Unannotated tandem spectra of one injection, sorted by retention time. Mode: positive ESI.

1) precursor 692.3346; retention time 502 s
80.950 : 1
89.061 : 1
119.053 : 2
123.043 : 2
133.084 : 3
212.101 : 1
237.108 : 2
386.183 : 1
689.776 : 2
692.333 : 100

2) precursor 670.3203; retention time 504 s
119.051 : 3
123.040 : 4
147.049 : 2
181.083 : 2
207.104 : 2
223.093 : 2
255.123 : 2
295.142 : 2
297.127 : 2
670.320 : 100

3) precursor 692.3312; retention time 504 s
123.041 : 3
235.092 : 3
255.123 : 4
295.147 : 4
337.163 : 5
689.455 : 3
690.198 : 4
690.450 : 3
690.503 : 3
692.332 : 100

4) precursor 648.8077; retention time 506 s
123.040 : 9
181.081 : 8
237.107 : 12
242.847 : 10
295.145 : 8
339.215 : 7
369.183 : 8
645.750 : 7
648.807 : 100

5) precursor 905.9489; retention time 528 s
89.061 : 3
137.055 : 6
181.087 : 4
195.094 : 4
197.078 : 5
251.124 : 6
905.947 : 100

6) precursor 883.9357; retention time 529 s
123.042 : 4
197.079 : 3
211.101 : 2
255.123 : 3
425.211 : 3
459.226 : 2
883.935 : 100

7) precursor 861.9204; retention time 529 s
133.088 : 5
137.058 : 3
147.044 : 3
177.107 : 3
181.084 : 5
195.097 : 4
861.922 : 100

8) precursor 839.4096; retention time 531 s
133.090 : 3
147.047 : 2
163.077 : 3
181.122 : 2
209.072 : 2
237.108 : 3
252.128 : 2
283.111 : 2
839.408 : 100

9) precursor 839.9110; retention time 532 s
119.054 : 2
123.040 : 4
133.085 : 4
137.059 : 2
151.071 : 3
163.080 : 2
197.073 : 3
209.075 : 2
421.251 : 2
839.909 : 100

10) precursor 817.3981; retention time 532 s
137.057 : 4
193.086 : 3
195.096 : 3
197.077 : 4
209.077 : 4
255.119 : 3
295.154 : 3
336.180 : 3
425.211 : 3
817.394 : 100

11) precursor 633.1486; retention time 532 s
123.042 : 8
137.054 : 4
181.083 : 5
237.109 : 5
293.141 : 4
329.156 : 5
355.072 : 3
357.068 : 6
631.315 : 4
633.148 : 100

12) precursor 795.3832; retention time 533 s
89.058 : 3
123.042 : 4
133.087 : 3
163.074 : 3
177.122 : 3
181.082 : 3
309.132 : 3
311.145 : 5
351.188 : 3
795.383 : 100

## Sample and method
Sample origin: Ceratotherium simum simum
Acquired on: maXis
Preparation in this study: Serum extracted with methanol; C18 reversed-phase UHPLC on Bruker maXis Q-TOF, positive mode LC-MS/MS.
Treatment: undigested
Extract: methanol
Material: serum
Title: SD Zoo - Rhino serum - 2020
Keywords: Rhino, serum metabolome
